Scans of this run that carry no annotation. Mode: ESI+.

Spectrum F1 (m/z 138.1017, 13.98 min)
mz = 96.0588; 110.0603; 120.0779; 121.0719; 121.0917; 134.9827; 138.1008
intensity = 57; 57; 65; 57; 62; 65; 999

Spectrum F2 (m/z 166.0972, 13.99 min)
mz = 83.0578; 84.0434; 95.0710; 121.1031; 123.1023; 124.0852; 125.0783; 126.0779; 137.0425; 142.0587; 147.0969; 148.0806; 150.1018; 166.1000
intensity = 223; 58; 40; 56; 50; 301; 100; 66; 60; 40; 52; 134; 38; 999

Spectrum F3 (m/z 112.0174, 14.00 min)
mz = 78.9938; 79.9974; 84.9475; 88.0049; 89.0002; 97.0091; 98.0075; 99.0079; 101.8716; 106.0125; 107.0079; 109.0167; 110.0137; 112.0172
intensity = 140; 108; 72; 320; 388; 995; 308; 112; 52; 999; 367; 603; 228; 188

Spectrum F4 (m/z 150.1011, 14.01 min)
mz = 80.9458; 82.9443; 88.1074; 90.9758; 110.0601; 120.9335; 135.0672; 135.0880; 150.0999
intensity = 206; 67; 107; 93; 83; 50; 63; 77; 999

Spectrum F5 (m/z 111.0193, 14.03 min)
mz = 82.9414; 88.0030; 96.0094; 97.0093; 98.0054; 105.8469; 106.0148; 107.0123; 108.0202; 109.0169; 111.0231
intensity = 65; 537; 94; 999; 250; 94; 351; 68; 136; 265; 150

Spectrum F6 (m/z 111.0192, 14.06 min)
mz = 88.0036; 97.0076; 98.0050; 100.0133; 101.0125; 106.0139; 109.0041
intensity = 418; 999; 149; 283; 221; 456; 77

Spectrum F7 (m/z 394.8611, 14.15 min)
mz = 82.9424; 90.9780; 106.9667; 107.9635; 137.1026; 139.9766; 158.9649; 159.9683; 160.0902; 190.9033; 208.9248; 216.9201; 218.9147; 226.9487; 230.8835; 237.8586; 258.9785; 263.1171; 284.7869; 293.9125; 325.1305; 334.9701; 348.2215; 378.3133; 393.0041; 393.2897
intensity = 63; 959; 112; 63; 85; 162; 364; 126; 122; 270; 189; 67; 103; 999; 117; 81; 126; 72; 126; 95; 77; 77; 108; 72; 99; 99

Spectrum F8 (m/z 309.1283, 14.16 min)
mz = 80.9481; 82.9449; 83.0868; 90.9717; 95.0848; 107.9651; 174.9347; 184.8851; 221.9583; 223.1024; 226.9277; 237.1030; 248.1730; 250.0586; 265.1529; 269.3025; 307.1645; 307.3044; 309.1273
intensity = 166; 62; 67; 62; 73; 101; 42; 47; 42; 52; 42; 83; 57; 44; 62; 44; 49; 47; 999

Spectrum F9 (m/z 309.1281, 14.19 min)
mz = 90.9755; 140.9023; 158.9628; 170.0891; 174.0448; 190.8985; 197.0272; 217.8988; 262.8770; 264.8563; 309.1298
intensity = 142; 108; 69; 152; 108; 98; 78; 118; 137; 137; 999

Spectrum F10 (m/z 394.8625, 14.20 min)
mz = 80.9463; 90.9746; 107.9662; 115.9613; 158.9649; 168.9869; 188.9273; 190.8988; 216.9150; 218.9184; 226.9517; 256.1153; 261.0347; 264.0680; 272.9754; 277.1656; 284.8122; 286.9844; 328.9776; 331.2126; 334.1164; 350.9990; 364.8942; 370.8595; 380.3210; 393.1958; 394.8605
intensity = 75; 567; 63; 130; 302; 71; 45; 130; 82; 78; 999; 67; 52; 63; 82; 104; 104; 67; 60; 60; 67; 63; 104; 60; 82; 56; 75

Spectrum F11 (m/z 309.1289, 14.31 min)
mz = 80.9460; 90.9790; 138.0504; 140.0723; 140.9001; 173.0694; 218.8944; 228.8786; 240.1121; 250.9634; 254.1266; 268.0149; 268.2959; 306.9467; 309.1282
intensity = 87; 114; 59; 224; 157; 63; 79; 43; 94; 94; 71; 94; 106; 47; 999

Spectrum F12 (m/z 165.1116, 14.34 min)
mz = 83.0587; 119.9662; 123.0859; 124.0848; 125.0758; 148.0857; 165.1129
intensity = 71; 76; 52; 396; 150; 49; 999

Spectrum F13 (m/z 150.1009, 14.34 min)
mz = 80.9472; 82.9462; 110.0553; 111.0783; 133.0744; 133.9761; 137.1189; 141.0699; 150.0970
intensity = 250; 200; 120; 135; 370; 120; 95; 135; 999

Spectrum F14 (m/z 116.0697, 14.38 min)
mz = 74.9353; 92.9472; 116.0686
intensity = 200; 122; 999

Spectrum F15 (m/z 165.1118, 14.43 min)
mz = 80.9451; 82.0622; 83.0596; 106.0673; 119.9737; 124.0866; 125.0868; 126.1006; 148.0880; 149.0815; 165.1113
intensity = 178; 71; 55; 48; 36; 410; 94; 75; 55; 107; 999

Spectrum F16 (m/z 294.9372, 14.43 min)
mz = 80.9461; 90.9735; 97.1020; 128.9554; 152.0686; 158.9611; 160.0322; 176.9718; 226.9156; 226.9522; 247.9672; 254.2853; 292.9583
intensity = 169; 621; 120; 98; 93; 879; 142; 89; 80; 999; 107; 84; 89

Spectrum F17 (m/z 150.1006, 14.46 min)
mz = 80.9472; 108.0812; 110.0836; 122.0876; 133.0747; 150.1008
intensity = 83; 59; 160; 106; 154; 999

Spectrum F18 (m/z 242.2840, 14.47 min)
mz = 81.0433; 91.0266; 107.9673; 112.0750; 133.9629; 158.9586; 162.1090; 170.0692; 175.9554; 180.9477; 201.0081; 201.0493; 201.9051; 202.0486; 215.1424; 226.0770; 240.0877; 242.2807
intensity = 96; 46; 85; 69; 127; 73; 100; 108; 138; 77; 61; 108; 111; 96; 69; 77; 61; 999

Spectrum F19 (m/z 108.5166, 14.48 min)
mz = 98.9488; 106.0172
intensity = 609; 999

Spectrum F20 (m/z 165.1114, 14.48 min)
mz = 80.9473; 83.0624; 84.0621; 106.9026; 107.0633; 119.9745; 122.0955; 123.0758; 124.0843; 125.0789; 126.0629; 133.9707; 137.0801; 140.8449; 147.0910; 148.0735; 148.1843; 149.0792; 150.1138; 151.0671; 165.1117
intensity = 47; 101; 51; 36; 59; 42; 53; 22; 293; 49; 40; 45; 53; 79; 47; 49; 22; 83; 36; 32; 999

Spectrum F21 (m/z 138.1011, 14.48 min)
mz = 80.9451; 94.0608; 97.0736; 110.0595; 118.9788; 121.0714; 122.0850; 138.1016
intensity = 53; 59; 137; 68; 95; 71; 98; 999

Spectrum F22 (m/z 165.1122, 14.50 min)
mz = 83.0577; 84.0423; 84.9575; 94.0623; 107.0590; 108.0782; 122.0710; 123.0858; 124.0821; 125.0802; 125.1103; 126.1046; 147.0881; 148.0640; 148.0873; 165.1103
intensity = 259; 48; 42; 64; 68; 50; 42; 72; 188; 114; 53; 33; 210; 50; 151; 999

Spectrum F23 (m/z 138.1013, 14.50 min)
mz = 80.9468; 95.0882; 97.0725; 109.0663; 112.1123; 121.0766; 122.0726; 123.0705; 138.1005
intensity = 106; 57; 50; 87; 43; 47; 50; 76; 999

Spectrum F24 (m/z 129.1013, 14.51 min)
mz = 86.0796; 87.0903; 88.0485; 88.0653; 118.9650; 129.1001
intensity = 184; 141; 102; 78; 55; 999

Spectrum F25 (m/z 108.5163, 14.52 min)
mz = 95.9111
intensity = 999

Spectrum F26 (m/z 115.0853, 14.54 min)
mz = 90.9486; 91.9637; 98.0554; 100.0057; 102.0101; 115.0848
intensity = 114; 55; 85; 245; 119; 999

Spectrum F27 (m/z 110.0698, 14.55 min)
mz = 88.0007; 92.0527; 97.0077; 100.0497; 106.0127; 110.0703
intensity = 25; 16; 143; 10; 83; 999

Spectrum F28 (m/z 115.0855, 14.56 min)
mz = 92.9451; 96.0831; 102.9410; 115.0849
intensity = 100; 67; 97; 999

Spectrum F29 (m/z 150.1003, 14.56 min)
mz = 80.9467; 110.0804; 123.0853; 133.0776; 134.0577; 136.0706; 150.1025
intensity = 134; 238; 73; 112; 109; 48; 999

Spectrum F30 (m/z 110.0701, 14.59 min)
mz = 78.9983; 88.0056; 92.0484; 97.0091; 98.0078; 106.0149; 110.0702
intensity = 20; 45; 16; 29; 32; 47; 999

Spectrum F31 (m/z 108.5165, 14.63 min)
mz = 96.9686; 97.0055; 98.0134; 107.0007
intensity = 290; 881; 999; 269

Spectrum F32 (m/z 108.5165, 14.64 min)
mz = 82.9954; 86.0565; 87.0072; 88.0040; 89.0100; 91.8905; 92.0510; 94.9787; 95.0114; 96.0097; 97.0097; 97.9887; 98.0121; 104.0359; 106.0135
intensity = 44; 40; 123; 53; 101; 57; 47; 79; 40; 257; 131; 105; 999; 53; 225

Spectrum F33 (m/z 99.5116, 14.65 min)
mz = 88.0040; 89.0009; 96.0094; 97.0084; 98.0073
intensity = 391; 55; 48; 999; 99

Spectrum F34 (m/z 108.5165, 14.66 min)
mz = 74.9977; 77.9983; 86.0050; 87.0032; 88.0002; 89.0039; 96.0087; 97.0074; 97.0300; 98.0129; 98.9738; 99.0134; 99.9451; 100.0101; 105.0128; 106.0117
intensity = 71; 150; 106; 999; 42; 97; 837; 60; 55; 882; 42; 126; 102; 89; 137; 111

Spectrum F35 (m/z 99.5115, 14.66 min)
mz = 78.9996; 87.0024; 88.0042; 89.0000; 90.9473; 96.0090; 97.0089; 98.0058
intensity = 86; 156; 363; 79; 47; 146; 999; 156

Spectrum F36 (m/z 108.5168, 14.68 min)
mz = 77.9985; 82.9963; 86.0064; 87.0039; 90.9475; 95.0319; 96.0083; 98.0140; 98.9433; 99.0104; 100.0122; 104.0172; 104.0329; 105.0161
intensity = 171; 49; 81; 925; 63; 122; 999; 234; 48; 105; 58; 89; 43; 54

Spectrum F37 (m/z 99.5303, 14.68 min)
mz = 78.9972; 87.0041; 88.0035; 88.0242; 91.9916; 96.0081; 97.0094; 98.0027
intensity = 57; 397; 346; 63; 44; 374; 999; 85

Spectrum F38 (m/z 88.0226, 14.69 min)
mz = 77.9967; 86.0038
intensity = 525; 999

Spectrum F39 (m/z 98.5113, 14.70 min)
mz = 79.0163; 86.0076; 87.0038; 88.0245; 90.9421; 96.0082; 97.0112
intensity = 44; 138; 933; 78; 40; 999; 239

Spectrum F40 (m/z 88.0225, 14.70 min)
mz = 77.9982; 82.9993; 86.0063
intensity = 526; 459; 999

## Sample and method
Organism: Citrus sinensis
MS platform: maXis 4G
Preparation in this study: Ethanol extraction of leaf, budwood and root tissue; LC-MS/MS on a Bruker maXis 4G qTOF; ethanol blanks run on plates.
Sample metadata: setting: orchard grove; strain: Valencia scion; genotype: rootstock Swingle; disease rating: 5; extract: ethanol; material: Budwood
Data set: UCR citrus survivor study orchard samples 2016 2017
